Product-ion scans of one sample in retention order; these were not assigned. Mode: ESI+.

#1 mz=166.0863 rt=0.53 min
Mass,Relative intensity
120.082,100
103.056,29
121.084,14
104.060,4
107.049,4
102.046,3
151.075,3
131.049,2
119.074,2

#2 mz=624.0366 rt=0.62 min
Mass,Relative intensity
622.029,100
540.005,19
477.987,7
558.017,5
475.992,5
393.968,4
331.950,4
351.959,4
455.986,4
415.969,3
413.976,3
624.031,2

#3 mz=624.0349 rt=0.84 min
Mass,Relative intensity
622.029,100
540.004,15
558.015,6
477.986,5
475.992,5
393.971,4
415.970,4
331.952,3
455.984,3
413.977,3
624.034,3
541.011,2
351.958,2

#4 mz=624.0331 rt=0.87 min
Mass,Relative intensity
622.029,100
540.004,17
477.987,8
393.968,5
558.016,4
331.952,3
455.985,3
415.972,3
475.993,3
624.033,2

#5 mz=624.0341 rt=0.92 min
Mass,Relative intensity
622.029,100
540.004,16
477.986,6
393.968,5
475.992,5
558.015,4
413.975,4
455.985,3
415.968,3
331.952,3
541.008,2

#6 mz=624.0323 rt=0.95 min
Mass,Relative intensity
622.030,100
540.007,20
477.988,9
558.019,6
455.989,4
475.994,4
393.970,4
413.972,3
415.972,3
331.952,2
351.959,2
624.030,2
291.938,2

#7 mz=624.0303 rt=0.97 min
Mass,Relative intensity
622.029,100
540.005,18
477.987,9
475.991,5
558.013,5
541.007,4
624.036,4
415.972,4
455.986,4
393.968,3
331.952,3
413.974,3
351.957,3
289.941,2

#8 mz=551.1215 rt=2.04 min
Mass,Relative intensity
163.039,100
145.029,18
164.041,14
411.058,12
273.027,10
429.068,8
231.015,7
375.041,7
213.011,6
397.076,5
393.046,5
117.035,5
377.080,4

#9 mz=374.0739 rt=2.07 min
Mass,Relative intensity
163.038,100
145.028,21
135.044,11
164.040,10
359.067,8
215.052,8
124.993,8
273.026,6
117.035,6
255.017,6
267.040,6
218.995,5
185.018,5
213.006,5

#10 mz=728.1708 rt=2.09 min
Mass,Relative intensity
377.083,100
163.038,49
378.087,13
164.042,9
215.052,7
359.072,7
373.184,4
411.058,4
185.020,4
374.073,3
145.029,3
585.106,3
197.042,3
393.049,3

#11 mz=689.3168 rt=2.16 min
Mass,Relative intensity
689.317,100
672.297,8
661.333,6
673.298,6
618.243,5
662.305,5
112.112,5
619.247,5
671.309,4
163.039,4
409.184,4
561.211,4
380.112,4

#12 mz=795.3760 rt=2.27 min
Mass,Relative intensity
409.182,100
410.185,19
409.108,12
411.188,9
247.059,4
410.116,4
331.096,3
405.177,3
633.142,3
406.176,3
207.063,2

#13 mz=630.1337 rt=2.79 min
Mass,Relative intensity
303.048,100
331.099,62
377.018,28
201.005,27
419.028,19
304.050,18
503.048,17
325.032,14
219.018,13
485.038,12
395.025,12
334.062,11
324.020,11
203.021,10

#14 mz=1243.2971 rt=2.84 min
Mass,Relative intensity
633.141,100
303.047,33
634.143,29
331.098,22
635.146,7
629.046,6
649.105,6
332.098,6
304.050,5
631.096,5
334.062,5
487.079,4
419.030,3
158.995,3

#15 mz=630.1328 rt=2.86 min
Mass,Relative intensity
303.049,100
331.100,65
325.028,46
377.015,42
395.023,26
334.058,25
219.017,21
324.022,21
304.050,21
201.004,21
485.041,20
140.990,17
245.033,15
243.013,15

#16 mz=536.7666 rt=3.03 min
Mass,Relative intensity
527.762,100
528.263,54
457.202,25
528.766,19
457.704,11
536.765,10
414.337,9
112.077,9
529.268,8
145.050,6
127.038,5
415.336,5
161.132,5
432.344,4

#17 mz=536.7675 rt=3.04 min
Mass,Relative intensity
527.762,100
528.263,56
457.205,52
457.705,27
536.766,27
528.766,24
161.132,14
414.335,14
112.076,14
145.050,13
255.209,10
432.344,8
529.264,8
534.753,7

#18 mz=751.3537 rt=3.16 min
Mass,Relative intensity
719.326,100
720.330,46
751.352,21
222.111,16
721.330,16
526.253,15
701.315,7
293.183,7
427.150,6
110.099,6
234.115,5
369.104,5
702.310,5
648.259,5

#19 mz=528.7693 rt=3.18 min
Mass,Relative intensity
528.767,100
518.751,32
456.193,30
519.260,29
457.198,23
456.702,19
461.739,18
519.758,14
254.197,12
115.040,11
157.100,11
145.046,11
253.193,10
526.750,10

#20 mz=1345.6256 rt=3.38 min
Mass,Relative intensity
415.319,100
416.322,34
577.369,13
417.330,13
413.304,10
295.101,6
163.060,6
578.374,6
401.341,6
273.221,5
133.050,5
579.382,4
271.205,4
418.338,4

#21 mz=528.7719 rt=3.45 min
Mass,Relative intensity
528.773,100
416.352,8
457.205,8
519.766,7
520.264,6
358.171,5
457.706,4
145.050,3
161.132,3
417.354,2
255.210,2
520.765,2
163.060,1
115.041,1

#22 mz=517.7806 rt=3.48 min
Mass,Relative intensity
416.353,100
417.356,26
145.050,20
163.060,14
255.210,9
115.040,8
127.039,6
97.030,5
133.050,5
161.132,4
418.357,4
273.220,4
295.102,3
241.070,3

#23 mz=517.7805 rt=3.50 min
Mass,Relative intensity
416.352,100
417.355,26
145.050,23
163.060,15
255.211,11
127.040,8
115.040,7
97.030,4
133.050,4
273.220,4
161.132,4
418.357,4
295.102,4
241.070,3

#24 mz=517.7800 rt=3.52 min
Mass,Relative intensity
416.352,100
417.355,26
145.050,19
163.060,16
255.209,9
127.040,8
115.040,8
97.030,5
133.050,5
161.133,5
295.101,4
273.220,4
418.357,4
241.070,4

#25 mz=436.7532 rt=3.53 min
Mass,Relative intensity
416.352,100
417.355,24
145.050,9
163.059,8
255.210,7
273.219,5
97.029,4
418.358,4
414.337,4
161.132,4
115.039,3
133.049,2
127.039,2
398.340,2

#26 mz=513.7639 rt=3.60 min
Mass,Relative intensity
513.764,100
416.351,74
145.049,23
442.198,18
504.758,18
417.356,11
255.208,11
505.252,10
442.699,8
448.248,7
133.050,7
273.217,6
161.130,6
191.142,5

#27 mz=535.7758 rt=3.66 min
Mass,Relative intensity
535.778,100
430.364,8
161.135,8
469.760,8
457.205,7
527.272,7
255.207,6
145.046,5
526.773,5
457.710,5
527.770,4
528.285,3
416.342,3
111.080,3

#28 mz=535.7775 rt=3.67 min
Mass,Relative intensity
535.779,100
430.366,11
527.777,10
527.269,8
457.204,8
145.050,8
115.040,6
526.776,5
207.065,5
161.133,5
469.764,5
416.349,4
255.211,4

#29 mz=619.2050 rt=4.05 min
Mass,Relative intensity
540.005,100
477.987,52
558.019,40
455.984,26
393.967,23
413.974,23
351.961,19
331.953,17
475.995,16
415.971,15
353.960,13
289.940,12
287.948,12
354.949,9

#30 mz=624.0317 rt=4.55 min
Mass,Relative intensity
622.029,100
540.005,18
477.990,7
475.992,7
558.015,6
393.970,5
455.987,4
415.973,3
331.953,3
541.003,3
457.982,2
624.036,2
413.973,2
395.960,2

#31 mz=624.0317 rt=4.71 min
Mass,Relative intensity
622.029,100
540.006,20
477.985,9
558.016,7
393.969,5
624.030,5
331.955,5
455.983,5
351.956,5
475.990,5
413.976,4
541.006,3
287.947,3
415.972,3

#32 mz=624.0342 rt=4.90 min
Mass,Relative intensity
622.029,100
540.005,15
477.988,7
393.966,6
475.993,5
558.015,5
455.985,4
624.036,3
413.975,3
329.955,3
351.957,3
331.953,3
541.009,2
415.970,2

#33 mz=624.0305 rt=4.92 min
Mass,Relative intensity
622.028,100
540.006,12
558.014,6
393.970,4
624.034,4
477.988,4
413.974,4
455.989,4
475.993,3
289.942,3
415.971,3
541.007,3
351.956,2
331.951,2

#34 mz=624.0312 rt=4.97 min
Mass,Relative intensity
622.029,100
540.005,15
393.969,6
477.988,6
475.994,5
558.017,5
413.978,4
455.986,4
541.005,3
624.036,3
125.991,2
331.952,2
415.973,2

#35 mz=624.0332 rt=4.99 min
Mass,Relative intensity
622.028,100
540.004,14
558.017,7
477.988,5
475.992,5
393.969,4
413.975,4
624.032,3
331.951,3
351.962,3
455.988,3
415.970,2
457.982,2
541.007,2

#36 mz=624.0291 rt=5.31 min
Mass,Relative intensity
622.029,100
540.005,21
477.983,9
393.971,8
475.994,6
558.017,5
455.984,4
413.977,3
331.954,3
415.971,3
287.944,2
245.937,2
269.935,2

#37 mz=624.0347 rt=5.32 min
Mass,Relative intensity
622.031,100
540.006,14
477.989,8
393.967,7
455.988,6
558.017,5
475.993,4
331.951,4
624.031,3

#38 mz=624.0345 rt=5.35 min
Mass,Relative intensity
622.030,100
540.006,15
477.989,6
558.015,6
393.968,6
475.991,5
455.984,4
331.953,3
541.005,3
415.967,3
624.030,3
333.947,3
413.974,2

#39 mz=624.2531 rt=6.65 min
Mass,Relative intensity
622.029,100
540.006,20
475.995,6
331.952,6
455.987,6
477.988,6
393.969,5
605.240,5
125.992,4
624.250,4
545.214,4
413.972,4
558.017,4
415.971,4

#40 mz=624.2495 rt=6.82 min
Mass,Relative intensity
622.029,100
540.004,17
477.988,11
545.218,9
455.984,8
393.973,7
558.016,6
475.995,6
605.237,6
574.211,6
541.009,6
331.951,4
606.243,4
499.212,4

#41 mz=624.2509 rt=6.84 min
Mass,Relative intensity
622.028,100
540.005,14
477.990,8
455.985,6
558.012,6
605.238,5
331.954,4
545.220,4
546.221,4
624.248,4
475.988,4
413.976,3
415.974,3
541.008,3

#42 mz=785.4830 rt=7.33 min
Mass,Relative intensity
184.073,100
785.479,32
185.076,15
491.262,8
535.287,5

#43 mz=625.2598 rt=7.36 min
Mass,Relative intensity
622.028,100
623.030,25
540.005,18
393.968,13
538.258,12
475.988,11
455.984,10
477.985,10
541.004,9
394.973,7
558.021,6
331.952,6
267.939,5
521.259,5

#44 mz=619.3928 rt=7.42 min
Mass,Relative intensity
540.003,100
477.986,41
558.016,40
455.987,33
475.991,33
393.966,29
331.950,27
541.010,21
508.400,19
457.980,17
415.978,17
507.404,16
351.959,13

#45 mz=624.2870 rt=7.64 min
Mass,Relative intensity
622.029,100
540.005,15
477.989,10
393.970,9
624.291,7
475.996,7
549.251,6
331.952,6
591.254,6
558.011,5
541.001,4
413.979,4
531.238,4
455.985,4

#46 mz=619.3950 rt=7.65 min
Mass,Relative intensity
540.006,100
477.992,41
507.403,36
475.991,32
558.015,25
547.233,23
393.974,21
455.991,21
291.938,20
311.946,17
508.406,16
494.001,14
149.132,13
269.937,13

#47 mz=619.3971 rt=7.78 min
Mass,Relative intensity
540.006,100
558.015,54
507.401,47
477.985,41
475.988,38
455.986,34
413.973,32
169.026,23
541.012,23
269.932,20
508.415,19
331.952,18
395.964,16
289.942,15

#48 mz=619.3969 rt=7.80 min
Mass,Relative intensity
540.007,100
507.402,41
477.988,40
561.247,39
393.973,38
558.016,38
475.990,36
455.987,24
413.971,20
331.956,20
593.278,19
351.956,18
353.951,16
149.133,14

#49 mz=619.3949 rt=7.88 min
Mass,Relative intensity
540.006,100
475.989,35
507.407,31
455.987,30
393.971,29
413.975,26
477.988,25
558.018,22
457.979,22
415.976,21
331.953,17
508.405,15
351.960,14
289.943,13

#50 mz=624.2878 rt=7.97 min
Mass,Relative intensity
622.029,100
545.254,29
624.288,25
605.274,18
540.004,17
546.257,15
535.273,9
573.246,9
477.987,9
564.269,8
606.281,8
475.993,7
558.014,7
563.259,7

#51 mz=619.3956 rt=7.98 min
Mass,Relative intensity
540.005,100
545.250,72
507.404,66
477.987,65
605.273,51
455.986,46
558.018,35
413.977,31
475.990,28
573.246,23
415.969,23
457.977,21
393.967,18
331.953,18

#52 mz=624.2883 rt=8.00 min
Mass,Relative intensity
622.029,100
545.252,56
605.274,44
546.256,23
573.249,23
624.287,22
540.005,20
606.279,15
574.252,12
535.268,8
591.257,7
393.966,7
564.274,6
477.988,5

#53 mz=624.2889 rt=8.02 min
Mass,Relative intensity
622.028,100
545.253,76
605.275,42
546.255,32
573.249,25
624.288,24
606.277,20
540.004,12
574.251,9
547.260,7
607.280,6
558.016,6
477.988,6
459.212,6

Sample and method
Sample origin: Solanum lycopersicum
Acquired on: maXis
Material: petiole
Method: maXis QTOF, C18, positive mode
Title: 3D Nightshade MaXis
Tags: Plant, Metabolomics, Untargeted Metabolomics, Nightshade
